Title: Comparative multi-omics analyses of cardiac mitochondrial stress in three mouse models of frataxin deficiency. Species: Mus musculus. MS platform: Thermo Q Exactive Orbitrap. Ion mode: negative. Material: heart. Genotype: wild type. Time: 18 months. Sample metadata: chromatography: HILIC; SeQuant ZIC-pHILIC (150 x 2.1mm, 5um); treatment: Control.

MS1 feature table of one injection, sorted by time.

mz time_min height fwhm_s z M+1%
238.050 9.91 9.7e4 11 - -
343.122 9.91 4.3e4 22 - -
154.037 9.91 3.0e4 41 - -
165.040 9.93 3.3e5 13 - -
190.072 9.93 3.2e5 9 1 9
283.030 9.93 2.6e5 20 - -
297.108 9.93 1.8e5 14 - -
159.066 9.93 1.3e5 34 - -
209.066 9.93 1.3e5 9 - -
189.040 9.93 8.6e4 12 - -
97.028 9.93 8.6e4 11 - -
228.039 9.93 5.8e4 12 - -
213.068 9.93 5.4e4 21 - -
155.035 9.93 4.1e4 39 - -
559.247 9.93 4.1e4 13 - -
135.050 9.93 3.9e4 35 - -
136.015 9.93 2.8e4 58 - -
88.038 9.95 3.9e5 11 - -
107.997 9.95 2.6e5 838 - -
262.128 9.95 1.7e5 8 - -
168.036 9.95 1.4e5 14 - -
124.999 9.95 1.1e5 24 - -
168.005 9.95 8.9e4 7 - -
586.095 9.95 8.0e4 11 - -
212.023 9.95 7.9e4 18 - -
88.045 9.95 7.8e4 12 - -
226.050 9.95 7.7e4 13 - -
299.105 9.95 6.2e4 11 - -
196.025 9.95 3.9e4 12 - -
139.051 9.95 3.8e4 28 - -
232.094 9.95 3.7e4 8 - -
244.119 9.95 3.1e4 29 - -
88.038 9.97 3.8e5 15 - -
130.053 9.97 3.8e5 6 - -
916.479 9.97 2.1e5 13 1 38
88.044 9.97 1.6e5 8 - -
118.046 9.97 9.3e4 6 - -
160.061 9.97 8.6e4 11 - -
380.189 9.97 4.7e4 6 - -
96.020 9.97 3.5e4 12 - -
291.027 9.97 3.3e4 44 - -
129.702 9.97 3.1e4 6 - -
118.016 9.97 3.1e4 11 - -
88.043 9.99 3.7e5 12 - -
88.019 9.99 2.0e5 12 - -
124.004 9.99 1.5e5 46 - -
88.063 9.99 1.5e5 7 - -
123.902 9.99 1.0e5 35 - -
118.086 9.99 4.6e4 11 - -
156.998 9.99 4.3e4 23 - -
124.051 9.99 3.2e4 23 - -
159.103 9.99 3.0e4 8 - -
359.151 10.01 1.9e5 10 1 14
249.120 10.01 1.8e5 7 - -
292.067 10.01 1.1e5 10 - -
378.104 10.01 7.2e4 8 - -
282.033 10.01 6.5e4 20 - -
309.094 10.01 5.9e4 7 - -
113.049 10.01 5.6e4 26 - -
172.025 10.01 3.8e4 16 - -
154.055 10.02 2.0e5 8 - -
154.071 10.02 9.2e4 11 - -
214.039 10.02 5.2e4 10 - -
188.068 10.02 4.6e4 8 - -
490.220 10.02 4.4e4 8 - -
112.055 10.02 3.3e4 17 - -
101.036 10.02 3.0e4 122 - -
74.025 10.04 2.8e5 12 - -
72.009 10.04 1.9e5 11 - -
169.008 10.04 1.2e5 10 - -
306.100 10.04 9.8e4 8 - -
71.014 10.04 8.4e4 14 - -
545.253 10.04 8.4e4 24 - -
202.083 10.04 7.5e4 10 - -
361.007 10.04 7.3e4 14 - -
328.078 10.04 7.3e4 8 - -
366.109 10.04 7.0e4 12 - -
136.051 10.04 6.0e4 10 - -
273.120 10.04 5.9e4 8 - -
690.316 10.04 5.9e4 20 - -
283.068 10.04 5.7e4 8 - -
253.987 10.04 5.7e4 13 - -
285.131 10.04 5.4e4 8 - -
241.092 10.04 5.3e4 7 - -
346.089 10.04 4.8e4 10 - -
180.041 10.04 4.1e4 38 - -
112.048 10.04 3.5e4 19 - -
137.010 10.04 3.0e4 124 - -
215.039 10.04 3.0e4 5 - -
176.035 10.04 2.6e4 22 - -
367.105 10.06 3.0e5 10 - -
132.030 10.06 1.8e5 11 - -
310.078 10.06 1.6e5 10 - -
142.998 10.06 1.3e5 29 - -
436.165 10.06 1.0e5 8 - -
174.041 10.06 9.9e4 13 - -
239.140 10.06 9.3e4 40 - -
98.007 10.06 9.1e4 11 - -
119.048 10.06 8.5e4 11 - -
678.340 10.06 5.7e4 6 - -
236.077 10.06 5.4e4 17 - -
190.018 10.06 4.9e4 8 - -
416.201 10.06 4.4e4 6 - -
187.061 10.06 4.1e4 13 - -
108.020 10.06 3.3e4 13 - -
108.057 10.06 2.8e4 6 - -
88.988 10.06 2.6e4 16 - -
237.124 10.08 2.3e5 22 1 16
188.021 10.08 1.9e5 10 - -
72.993 10.08 1.6e5 237 - -
161.009 10.08 1.3e5 14 - -
271.102 10.08 1.3e5 7 - -
98.967 10.08 1.0e5 12 - -
217.058 10.08 9.9e4 11 - -
184.028 10.08 7.4e4 10 - -
173.045 10.08 5.8e4 40 - -
323.079 10.08 5.7e4 14 - -
264.058 10.08 5.7e4 7 - -
381.132 10.08 5.7e4 11 - -
189.077 10.08 4.8e4 10 - -
150.001 10.08 4.3e4 18 - -
379.069 10.08 3.5e4 13 - -
110.072 10.08 3.4e4 7 - -
211.036 10.08 3.3e4 11 - -
210.983 10.08 2.9e4 13 - -
293.176 10.08 2.7e4 16 - -
345.105 10.08 2.7e4 7 - -
113.024 10.10 2.3e5 43 - -
170.043 10.10 1.9e5 10 - -
331.113 10.10 1.5e5 6 - -
116.929 10.10 1.2e5 10 - -
154.015 10.10 7.9e4 23 - -
159.041 10.10 7.5e4 10 - -
328.027 10.10 6.9e4 7 - -
112.988 10.10 4.6e4 14 - -
215.092 10.10 4.4e4 17 - -
239.040 10.10 3.9e4 5 - -
180.030 10.10 3.4e4 11 - -
185.045 10.10 3.2e4 117 - -
228.009 10.10 3.0e4 7 - -
87.045 10.10 2.9e4 18 - -
277.059 10.12 3.6e5 7 - -
96.970 10.12 3.0e5 12 - -
140.986 10.12 2.8e5 20 - -
301.059 10.12 2.4e5 6 - -
161.045 10.12 2.2e5 42 - -
166.018 10.12 1.6e5 19 - -
239.077 10.12 1.4e5 16 - -
353.096 10.12 1.2e5 7 - -
226.012 10.12 7.9e4 11 - -
236.065 10.12 7.2e4 7 - -
268.104 10.12 6.8e4 8 - -
156.001 10.12 6.8e4 22 - -
386.146 10.12 6.4e4 5 - -
292.016 10.12 5.8e4 7 - -
154.114 10.12 5.0e4 10 - -
255.077 10.12 4.9e4 6 - -
406.902 10.12 4.4e4 8 - -
190.039 10.12 4.4e4 8 - -
238.108 10.12 4.3e4 13 - -
230.052 10.12 3.5e4 7 - -
430.110 10.12 3.4e4 5 - -
127.034 10.12 2.9e4 18 - -
170.997 10.15 3.1e5 12 - -
172.958 10.15 2.7e5 7 - -
167.013 10.15 2.6e5 8 - -
242.052 10.15 2.2e5 8 - -
191.067 10.15 1.9e5 8 - -
94.981 10.15 1.5e5 12 - -
208.986 10.15 1.5e5 11 - -
181.966 10.15 1.1e5 7 - -
511.161 10.15 7.0e4 5 - -
232.979 10.15 5.1e4 8 - -
179.020 10.15 4.5e4 13 - -
288.076 10.15 4.2e4 6 - -
151.999 10.15 4.0e4 18 - -
160.025 10.15 3.7e4 20 - -
130.957 10.15 3.1e4 6 - -
260.114 10.17 3.1e5 8 1 9
226.039 10.17 2.5e5 11 - -
79.957 10.17 2.3e5 5 - -
208.934 10.17 2.0e5 7 - -
161.057 10.17 1.0e5 11 - -
210.931 10.17 6.9e4 7 - -
136.991 10.17 6.8e4 25 - -
106.041 10.17 4.9e4 14 - -
285.112 10.17 4.4e4 7 - -
270.065 10.17 3.7e4 20 - -
255.009 10.17 3.6e4 5 - -
188.093 10.17 2.8e4 20 - -
254.015 10.19 1.3e5 11 - -
194.906 10.19 1.3e5 10 - -
110.036 10.19 1.2e5 29 - -
505.106 10.19 1.0e5 6 - -
140.072 10.19 1.0e5 19 - -
184.061 10.19 9.4e4 24 - -
418.000 10.19 8.8e4 5 - -
335.095 10.19 8.2e4 17 - -
99.006 10.19 6.6e4 16 - -
235.953 10.19 6.4e4 6 - -
